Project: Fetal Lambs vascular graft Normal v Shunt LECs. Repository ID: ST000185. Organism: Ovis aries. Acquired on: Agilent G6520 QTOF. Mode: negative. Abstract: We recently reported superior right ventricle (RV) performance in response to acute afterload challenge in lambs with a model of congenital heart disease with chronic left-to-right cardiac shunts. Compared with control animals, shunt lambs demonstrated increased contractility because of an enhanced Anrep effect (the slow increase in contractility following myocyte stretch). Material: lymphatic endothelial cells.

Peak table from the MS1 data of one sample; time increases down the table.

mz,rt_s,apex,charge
141.018,1382,1.3e3,-
218.922,1382,1.1e3,-
432.907,1382,9.4e2,-
460.901,1382,9.0e2,-
460.895,1383,9.5e2,-
601.948,1384,1.4e3,-
198.995,1384,1.0e3,-
280.939,1384,1.0e3,-
205.012,1384,9.9e2,-
490.802,1384,9.5e2,-
380.905,1385,9.0e2,-
311.168,1385,8.6e2,-
418.874,1385,8.3e2,-
499.851,1386,9.2e2,-
138.936,1387,8.8e2,-
372.872,1387,8.7e2,-
176.932,1388,1.3e3,-
416.871,1388,1.0e3,-
520.850,1388,8.2e2,-
438.851,1389,1.6e3,-
196.886,1389,1.3e3,-
300.992,1389,1.3e3,-
257.923,1389,1.3e3,-
233.925,1389,1.2e3,-
233.042,1389,8.9e2,-
498.874,1389,8.5e2,-
280.234,1389,8.4e2,-
765.100,1390,1.2e3,-
533.810,1391,9.7e2,-
137.937,1391,8.2e2,-
521.977,1393,1.1e3,-
197.037,1393,9.8e2,-
500.845,1394,1.6e3,-
252.904,1394,1.2e3,-
1033.987,1394,8.6e2,-
194.880,1395,1.7e3,-
438.858,1395,1.7e3,-
138.940,1395,1.1e3,-
199.171,1395,9.4e2,-
291.199,1396,9.0e2,-
